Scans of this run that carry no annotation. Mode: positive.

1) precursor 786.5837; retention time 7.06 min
279.187 (999), 784.150 (645), 729.785 (583)
297.201 (510), 784.485 (480), 783.818 (462)
617.618 (450), 784.831 (344), 261.170 (319)
677.663 (278), 505.453 (238), 205.159 (179)
233.165 (169), 730.786 (138), 251.182 (108)
674.700 (100), 361.359 (99), 618.624 (93)
562.533 (79), 417.439 (75), 187.145 (75)
353.285 (75), 305.282 (68), 672.676 (68)
565.499 (67), 449.368 (61), 678.674 (60)
269.197 (55)

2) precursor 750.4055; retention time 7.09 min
709.632 (999), 711.628 (464), 710.633 (340)
693.593 (243), 712.630 (187), 695.599 (106)
469.472 (85), 694.594 (71), 748.807 (64)
653.540 (63), 696.613 (51), 150.188 (42)
746.830 (42), 747.835 (42), 351.334 (40)
401.368 (40), 631.653 (38), 447.298 (34)
637.516 (33), 678.816 (31), 713.643 (30)
473.326 (27), 617.324 (27), 333.200 (26)
655.544 (26), 189.217 (25), 522.398 (24)
489.353 (24)

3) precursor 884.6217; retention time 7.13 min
824.883 (999), 712.719 (893), 600.557 (796)
772.761 (465), 713.729 (434), 374.288 (422)
825.885 (372), 601.562 (354), 300.265 (319)
881.963 (277), 488.390 (260), 526.460 (258)
310.253 (241), 302.284 (229), 328.265 (222)
318.283 (194), 773.764 (194), 660.597 (190)
330.283 (175), 282.242 (168), 826.900 (165)
643.680 (152), 685.698 (145), 254.244 (140)
344.303 (134), 392.308 (134), 356.270 (132)
531.517 (130)

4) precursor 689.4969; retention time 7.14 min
577.574 (999), 668.021 (493), 361.354 (464)
403.388 (447), 668.357 (395), 579.587 (373)
465.413 (368), 578.577 (348), 150.179 (336)
667.677 (334), 346.361 (326), 686.724 (317)
345.354 (312), 687.764 (275), 668.677 (206)
685.813 (187), 580.589 (177), 404.391 (162)
347.365 (160), 648.737 (118), 555.704 (105)
402.369 (103), 151.126 (101), 389.361 (101)
467.415 (101), 466.413 (98), 665.906 (96)
189.208 (93)

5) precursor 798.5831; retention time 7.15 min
686.701 (999), 574.534 (772), 687.702 (509)
575.538 (284), 462.372 (255), 150.179 (225)
444.354 (176), 518.450 (165), 688.704 (137)
463.375 (135), 795.876 (90), 556.521 (84)
557.528 (83), 796.879 (68), 388.277 (61)
576.539 (61), 630.629 (59), 742.783 (55)
612.601 (51), 485.461 (47), 406.285 (46)
500.437 (45), 501.444 (45), 337.267 (41)
445.353 (36), 473.449 (34), 703.692 (34)
489.464 (33)

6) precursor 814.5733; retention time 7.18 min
150.180 (999), 812.879 (523), 811.903 (298)
810.918 (223), 297.204 (173), 783.802 (122)
703.781 (111), 797.210 (106), 612.689 (98)
678.840 (96), 322.329 (93), 353.302 (93)
745.807 (91), 743.814 (85), 799.368 (80)
679.840 (78), 370.400 (75)

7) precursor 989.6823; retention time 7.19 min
988.056 (999), 987.039 (851), 986.063 (597)
703.755 (518), 212.191 (389), 853.869 (287)
235.245 (227), 798.868 (227), 880.066 (208)
927.999 (208), 224.201 (194), 816.278 (180)
705.764 (171), 435.378 (167), 855.917 (167)
789.819 (157), 783.810 (148), 790.806 (148)
851.937 (148), 983.970 (143), 227.030 (139)
832.889 (134), 916.943 (134), 924.000 (130)
461.439 (125), 671.733 (120), 784.898 (120)
661.710 (116)

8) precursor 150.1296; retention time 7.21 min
135.160 (999), 136.164 (132), 134.151 (117)
120.131 (38)

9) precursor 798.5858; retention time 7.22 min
686.743 (999), 574.571 (654), 687.743 (498)
575.570 (262), 462.400 (178), 556.556 (164)
688.744 (152), 444.379 (139), 500.462 (108)
463.400 (60), 388.304 (56), 743.844 (54)
150.190 (51), 487.502 (51), 518.476 (49)
576.579 (49), 612.635 (42), 630.657 (41)
795.898 (41), 406.311 (39), 557.554 (35)
445.387 (34), 473.474 (32), 515.575 (32)
459.473 (31), 485.496 (31), 796.930 (31)
631.658 (30)

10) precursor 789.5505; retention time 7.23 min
279.204 (999), 617.658 (646), 729.835 (545)
297.222 (531), 786.921 (446), 677.706 (362)
787.921 (326), 678.714 (324), 505.485 (277)
730.819 (259), 353.298 (254), 261.184 (245)
785.906 (241), 722.919 (218), 506.481 (214)
233.177 (207), 251.194 (196), 280.206 (187)
393.315 (180), 187.155 (169), 431.367 (140)
177.164 (133), 215.159 (133), 317.300 (128)
723.913 (122), 362.391 (117), 618.665 (113)
234.184 (106)

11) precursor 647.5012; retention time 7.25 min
249.212 (999), 645.763 (823), 319.321 (560)
607.683 (549), 307.315 (450), 517.780 (439)
361.389 (428), 608.658 (296), 644.845 (274)

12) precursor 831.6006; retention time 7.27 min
150.190 (999), 719.766 (159), 151.196 (153)
720.766 (90), 607.597 (86), 829.961 (80)
608.597 (68), 703.804 (52), 495.426 (50)
135.158 (38), 589.565 (37), 827.953 (35)
721.771 (30), 384.249 (25), 609.605 (22)
784.187 (22), 545.597 (21), 312.097 (21)
828.903 (21)

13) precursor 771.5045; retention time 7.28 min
703.800 (999), 704.804 (616), 591.628 (278)
705.802 (121), 485.496 (87), 479.456 (86)
592.632 (85), 769.881 (61), 600.687 (34)
486.487 (31), 429.426 (30), 746.148 (30)
367.272 (29), 401.389 (27), 150.188 (26)
647.722 (26), 457.486 (25), 480.457 (25)
470.487 (24), 376.465 (24), 660.709 (24)
427.403 (23), 487.507 (23), 430.467 (22)
458.489 (22), 513.528 (22), 706.799 (21)

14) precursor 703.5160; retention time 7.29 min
591.622 (999), 592.627 (416), 479.451 (325)
322.296 (143), 286.258 (117), 480.458 (98)
350.300 (97), 434.463 (83), 304.278 (78)
367.284 (75), 462.467 (67), 593.626 (63)
461.434 (49), 245.217 (37), 535.539 (34)
190.202 (30), 647.701 (29), 276.273 (26)
323.299 (25)

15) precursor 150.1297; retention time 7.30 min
135.159 (999), 134.150 (163), 136.161 (120)
120.129 (23)

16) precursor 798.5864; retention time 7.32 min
686.729 (999), 574.560 (527), 687.736 (456)
444.373 (325), 575.560 (304), 462.397 (215)
500.460 (162), 557.552 (124), 487.491 (108)
136.160 (98), 518.463 (97), 630.654 (89)
345.339 (84), 576.564 (79), 388.288 (78)
795.921 (78), 537.603 (74), 612.624 (74)
794.896 (74), 335.340 (73), 688.738 (73)
445.373 (70), 742.814 (68), 463.403 (67)
513.546 (67), 637.618 (63), 150.185 (62)
467.980 (60)

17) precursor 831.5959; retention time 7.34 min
719.755 (999), 607.585 (868), 720.759 (700)
150.190 (547), 589.568 (390), 495.411 (314)
477.401 (216), 608.595 (216), 701.734 (185)
496.403 (122), 151.194 (99), 702.737 (88)
721.768 (88), 590.575 (84), 478.403 (79)
391.427 (72), 829.931 (72), 609.592 (65)
549.628 (62), 383.252 (60), 827.930 (58)
135.156 (55), 753.945 (55), 517.490 (54)
365.227 (51), 463.473 (51), 828.936 (48)
829.397 (43)

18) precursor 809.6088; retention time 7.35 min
150.189 (999), 151.194 (60), 527.566 (50)
528.582 (28), 307.201 (22), 469.499 (22)

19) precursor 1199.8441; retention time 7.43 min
537.303 (999), 685.318 (433), 538.304 (309)
686.319 (192), 539.302 (75), 687.323 (44)

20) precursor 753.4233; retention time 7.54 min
684.965 (999), 685.964 (497), 750.067 (149)
751.060 (137), 686.962 (114), 687.989 (53)
731.132 (48), 702.943 (47), 652.622 (45)
468.982 (41), 749.674 (32), 749.064 (27)
710.868 (26)

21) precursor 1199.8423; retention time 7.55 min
537.021 (999), 684.960 (584), 538.023 (346)
685.964 (183), 539.021 (120), 686.959 (68)
540.012 (32), 1197.948 (25), 522.122 (25)
939.696 (25), 714.361 (22)

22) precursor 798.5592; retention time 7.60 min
136.088 (999), 137.090 (83), 487.231 (34)
796.462 (32), 795.469 (31), 554.279 (30)
380.161 (28), 513.236 (28), 515.285 (27)
473.208 (21), 439.110 (21), 495.150 (21)

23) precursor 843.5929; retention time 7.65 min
841.485 (999), 840.487 (333), 839.482 (249)
212.084 (236), 841.071 (194), 663.325 (181)
704.494 (158), 839.997 (158), 273.147 (149)
164.101 (142), 820.386 (139), 822.834 (129)
786.476 (126), 842.053 (120), 150.111 (103)
838.986 (94), 839.185 (94)

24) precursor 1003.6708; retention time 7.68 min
377.260 (999), 331.234 (961), 303.233 (823)
943.992 (649), 1002.074 (635), 1001.063 (501)
313.220 (483), 944.994 (471), 285.211 (452)
359.244 (418), 333.252 (408), 378.260 (338)
771.779 (317), 941.011 (299), 659.606 (295)
267.203 (291), 772.769 (283), 451.364 (256)
395.279 (239), 355.268 (233), 716.697 (223)
349.251 (221), 945.997 (215), 831.822 (209)
1000.058 (205), 942.019 (199), 883.944 (188)
257.206 (178)

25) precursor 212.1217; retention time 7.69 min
195.161 (999), 119.102 (749), 120.106 (121)
196.170 (55)

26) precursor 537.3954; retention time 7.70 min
535.574 (999)

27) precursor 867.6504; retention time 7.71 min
585.600 (999), 581.627 (426), 865.984 (406)
529.542 (330), 586.607 (240), 582.619 (232)
485.485 (229), 565.617 (206), 543.537 (188)
555.531 (165), 554.570 (162), 553.552 (151)
151.190 (148), 685.683 (148), 150.180 (145)
527.536 (139), 513.566 (133), 825.893 (133)
619.736 (130), 587.605 (127), 584.539 (125)
470.488 (116), 683.315 (113), 863.986 (113)
301.285 (110), 686.656 (107), 583.601 (96)
275.262 (93)

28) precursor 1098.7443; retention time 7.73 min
1039.093 (999), 1040.090 (934), 866.876 (864)
432.362 (734), 477.482 (729), 979.038 (693)
352.312 (681), 981.047 (635), 472.362 (617)
1041.097 (611), 368.310 (570), 362.303 (535)
380.320 (529), 867.902 (523), 926.936 (511)
386.340 (458), 754.725 (458), 1042.106 (452)
340.306 (447), 756.731 (435), 336.322 (429)
398.337 (423), 408.321 (417), 928.953 (405)
322.305 (400), 433.355 (382), 404.356 (370)
1044.044 (370)

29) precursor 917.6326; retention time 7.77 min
916.008 (999), 915.006 (956), 745.761 (847)
857.925 (728), 633.587 (565), 858.927 (503)
351.235 (473), 805.796 (395), 690.669 (367)
746.757 (331), 305.221 (282), 806.805 (275)
634.595 (264), 802.840 (262), 691.664 (237)
287.196 (235), 689.671 (234), 859.936 (217)
521.422 (205), 578.504 (205), 803.839 (188)
693.632 (179), 860.947 (177), 448.356 (174)
747.782 (170), 259.192 (165), 333.218 (163)
635.600 (159)

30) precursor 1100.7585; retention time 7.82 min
1099.140 (999), 1041.117 (735), 866.898 (459)
358.329 (445), 432.360 (399), 368.320 (391)
928.941 (362), 472.359 (344), 756.742 (344)
1042.118 (339), 340.314 (321), 426.348 (319)
1039.097 (316), 868.907 (310), 338.292 (253)
1040.104 (250), 380.324 (247), 350.300 (244)
294.287 (238), 808.863 (230), 306.308 (227)
398.342 (224), 387.343 (218), 386.334 (215)
353.327 (210), 895.019 (207), 329.264 (201)
384.327 (195)

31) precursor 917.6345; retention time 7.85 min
745.758 (999), 857.929 (925), 858.929 (636)
351.237 (576), 633.594 (491), 915.007 (426)
916.014 (394), 805.804 (382), 746.760 (338)
859.934 (324), 259.194 (323), 333.223 (312)
287.201 (286), 305.221 (231), 801.845 (217)
802.846 (208), 521.432 (206), 243.188 (180)
634.595 (167), 352.241 (155), 806.809 (152)
803.842 (146), 577.515 (134), 445.423 (127)
315.208 (121), 690.687 (121), 689.680 (120)
407.325 (111)

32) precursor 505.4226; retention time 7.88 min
503.577 (999), 502.541 (581), 503.480 (523)
288.176 (465)

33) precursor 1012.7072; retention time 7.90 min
840.874 (999), 953.038 (901), 954.041 (750)
955.048 (750), 729.699 (677), 382.305 (578)
730.716 (578), 728.707 (536), 956.060 (459)
616.529 (452), 326.292 (421), 354.301 (399)
406.339 (393), 388.315 (385), 782.839 (364)
349.260 (347), 842.884 (340), 446.341 (323)
670.679 (312), 784.807 (312), 900.912 (309)
303.236 (305), 515.526 (294), 477.501 (284)
404.314 (277), 257.204 (266), 843.881 (266)
336.287 (259)

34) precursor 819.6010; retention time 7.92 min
707.731 (999), 817.888 (625), 150.186 (481)
705.706 (350), 595.572 (332), 708.735 (308)
280.261 (253), 551.602 (213), 577.537 (213)
521.474 (198), 634.630 (192), 564.630 (189)
816.935 (171), 565.641 (165), 633.626 (165)
234.244 (155), 706.758 (152), 392.422 (146)
596.568 (143), 483.411 (140), 651.656 (140)
678.233 (131), 547.674 (125), 597.563 (125)
761.787 (125), 419.353 (122), 815.916 (122)
522.462 (113)

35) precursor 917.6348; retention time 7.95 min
857.928 (999), 745.758 (691), 351.236 (663)
858.927 (615), 333.220 (450), 633.593 (440)
805.807 (421), 915.005 (399), 287.199 (383)
746.767 (347), 916.018 (324), 305.215 (301)
259.193 (243), 859.936 (224), 315.202 (194)
334.225 (180), 806.809 (165), 689.675 (160)
747.774 (156), 634.592 (152), 323.231 (151)
277.212 (149), 803.851 (148), 802.844 (135)
690.684 (132), 293.207 (124), 261.211 (123)
352.246 (121)

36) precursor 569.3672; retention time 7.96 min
567.692 (999), 566.686 (691), 227.034 (614)
527.606 (614)

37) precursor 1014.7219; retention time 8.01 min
1013.074 (999), 955.057 (627), 349.256 (592)
956.060 (476), 840.860 (427), 670.675 (412)
954.024 (379), 782.833 (375), 296.269 (348)
314.287 (348), 558.505 (348), 842.880 (343)
342.306 (326), 953.036 (306), 959.017 (306)
406.333 (304), 728.701 (290), 331.237 (277)
257.213 (257), 895.003 (250), 900.912 (246)
367.272 (244), 673.640 (239), 845.843 (231)
958.029 (231), 370.305 (230), 303.240 (226)
729.705 (222)

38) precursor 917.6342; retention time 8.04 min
857.931 (999), 333.217 (692), 351.235 (647)
745.764 (642), 858.932 (486), 287.201 (427)
805.801 (385), 915.014 (363), 633.596 (343)
859.939 (326), 305.216 (319), 916.032 (313)
746.758 (294), 311.227 (285), 747.770 (275)
802.841 (256), 259.195 (251), 293.280 (246)
247.195 (242), 352.242 (228), 806.807 (227)
860.950 (214), 521.430 (195), 391.423 (187)
323.234 (180), 914.017 (176), 634.598 (175)
261.211 (172)

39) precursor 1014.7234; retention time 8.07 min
1013.083 (999), 349.259 (754), 955.047 (746)
285.216 (714), 303.236 (642), 406.336 (612)
958.027 (559), 558.510 (527), 670.681 (511)
331.243 (503), 840.877 (494), 367.275 (462)
953.034 (446), 782.840 (428), 956.061 (405)
342.294 (401), 296.274 (381), 845.848 (353)
959.030 (347), 370.299 (334), 842.884 (326)
388.326 (308), 257.215 (304), 673.649 (304)
728.699 (259), 446.342 (255), 671.687 (249)
954.046 (247)

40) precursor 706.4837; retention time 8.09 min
704.868 (999), 703.816 (693), 663.708 (321)
704.282 (270), 647.787 (240), 686.739 (240)
569.574 (224), 227.040 (194), 361.360 (189)
686.415 (178), 703.491 (168), 701.811 (153)
702.798 (153), 437.354 (148)

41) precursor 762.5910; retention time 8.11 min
650.701 (999), 651.705 (464), 494.532 (453)
538.538 (445), 759.870 (414), 336.340 (350)
150.182 (268), 306.249 (258), 492.511 (247)
607.697 (219), 290.319 (214), 260.229 (211)
604.676 (211), 280.258 (198), 605.679 (196)
372.387 (193), 495.523 (193), 606.696 (191)
539.538 (178), 220.216 (175), 446.473 (175)
362.335 (170), 418.408 (165), 382.358 (162)
436.426 (162), 505.543 (147), 318.334 (137)
438.438 (137)

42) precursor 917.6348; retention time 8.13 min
351.235 (999), 857.927 (947), 305.213 (778)
333.221 (757), 745.757 (648), 259.192 (509)
858.934 (457), 287.195 (429), 746.758 (396)
293.281 (369), 269.183 (340), 311.226 (320)
859.944 (290), 245.168 (285), 805.802 (256)
633.590 (249), 315.200 (241), 860.940 (219)
676.709 (211), 916.009 (206), 323.234 (190)
747.768 (186), 263.189 (185), 521.425 (176)
391.433 (170), 577.501 (157), 289.216 (150)
334.228 (147)

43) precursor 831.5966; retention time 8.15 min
719.729 (999), 607.568 (415), 720.735 (384)
495.394 (299), 608.568 (292), 589.547 (151)
721.743 (151), 533.467 (127), 477.378 (104)
150.181 (98), 551.492 (87), 663.647 (87)
829.900 (87), 775.829 (75), 376.313 (73)
828.935 (69), 547.585 (63), 590.543 (63)
432.394 (56), 496.409 (50), 803.513 (50)
659.679 (49), 435.346 (47), 487.475 (47)
728.595 (47), 421.297 (46), 682.271 (44)
776.830 (44)

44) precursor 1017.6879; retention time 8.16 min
349.256 (999), 1016.098 (847), 1015.090 (665)
331.239 (583), 285.215 (482), 303.235 (481)
958.012 (441), 321.252 (334), 956.051 (310)
955.042 (297), 959.023 (282), 367.275 (254)
267.196 (242), 350.262 (235), 782.832 (216)
314.285 (208), 360.314 (192), 406.336 (191)
670.672 (187), 275.229 (185), 257.208 (174)
785.799 (174), 1014.075 (174), 342.290 (173)
313.220 (165), 960.031 (160), 730.700 (157)
304.235 (156)

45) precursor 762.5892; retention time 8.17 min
650.698 (999), 538.541 (530), 494.532 (428)
492.515 (377), 380.350 (324), 651.701 (288)
759.847 (285), 607.690 (256), 352.271 (239)
539.542 (235), 306.250 (232), 260.228 (230)
474.494 (230), 408.340 (223), 362.320 (208)
426.359 (196), 495.520 (196), 604.666 (189)
382.366 (186), 383.356 (186), 418.409 (186)
288.230 (179), 262.241 (177), 448.499 (177)
505.532 (177), 307.253 (165), 760.867 (157)
150.184 (150)

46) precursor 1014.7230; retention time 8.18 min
349.257 (999), 955.046 (829), 1013.077 (796)
331.239 (794), 670.677 (736), 303.234 (701)
367.275 (646), 842.878 (515), 953.039 (510)
895.010 (505), 956.044 (496), 958.009 (463)
285.211 (443), 558.506 (441), 782.837 (420)
314.297 (410), 296.276 (393), 406.337 (379)
388.324 (377), 324.275 (350), 321.247 (341)
350.263 (334), 275.234 (322), 313.228 (322)
959.016 (315), 840.866 (310), 342.298 (298)
845.846 (274)

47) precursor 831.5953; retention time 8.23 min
719.727 (999), 720.729 (479), 607.562 (409)
495.395 (232), 150.181 (156), 721.733 (132)
608.559 (132), 551.474 (126), 589.544 (116)
533.460 (106), 663.639 (104), 775.804 (91)
477.379 (83), 590.553 (78), 439.311 (77)
776.813 (64), 646.631 (62), 609.580 (57)
421.301 (56), 664.650 (52), 552.485 (50)
496.391 (48), 645.621 (48), 487.475 (46)
827.948 (42), 722.750 (38), 828.934 (33)
771.857 (32)

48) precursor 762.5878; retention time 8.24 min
650.691 (999), 651.697 (440), 538.528 (359)
494.520 (337), 262.239 (267), 260.219 (262)
306.242 (254), 492.510 (252), 539.535 (230)
382.358 (178), 418.411 (173), 426.362 (157)
280.252 (152), 606.693 (150), 427.355 (134)
288.223 (127), 362.330 (124), 408.345 (122)
290.309 (121), 336.335 (118), 760.848 (115)
216.220 (112), 334.246 (112), 392.415 (108)
135.162 (99), 318.321 (87), 344.317 (87)
493.518 (87)

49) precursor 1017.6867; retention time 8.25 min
349.253 (999), 1016.089 (770), 1015.079 (629)
303.234 (397), 331.237 (384), 388.313 (322)
955.034 (302), 367.270 (263), 285.211 (255)
782.825 (235), 257.208 (232), 671.662 (205)
314.282 (204), 959.016 (204), 350.257 (195)
956.040 (176), 321.244 (171), 1014.082 (170)
558.498 (168), 670.656 (166), 958.005 (156)
313.211 (152), 786.804 (145), 845.837 (145)
896.010 (143), 843.874 (137), 785.785 (135)
267.196 (131)

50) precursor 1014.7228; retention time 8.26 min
349.252 (999), 303.228 (718), 342.290 (643)
955.046 (632), 1013.068 (603), 670.671 (529)
296.268 (514), 902.923 (442), 782.830 (439)
956.045 (416), 314.287 (393), 842.875 (382)
388.314 (376), 558.503 (362), 730.711 (333)
331.239 (316), 268.266 (313), 406.331 (310)
257.205 (299), 343.295 (290), 446.335 (290)
843.877 (270), 958.000 (264), 783.838 (261)
286.284 (258), 239.193 (247), 321.242 (244)
361.313 (238)

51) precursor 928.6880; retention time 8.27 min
926.995 (999), 868.962 (424), 814.833 (336)
323.222 (294), 926.021 (289), 702.667 (281)
644.641 (271), 756.800 (201), 816.844 (196)
871.918 (192), 869.969 (180), 613.619 (179)
362.291 (173), 532.471 (173), 647.596 (166)
815.833 (146), 572.474 (127), 817.869 (124)
757.808 (116), 615.635 (115), 305.210 (113)
272.255 (108), 758.809 (108), 334.281 (104)
590.504 (101), 872.939 (100), 259.195 (99)
517.410 (99)

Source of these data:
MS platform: micrOTOF-Q II
This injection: run type: blank
Study: Tomato Plant 3D Swabs with controls
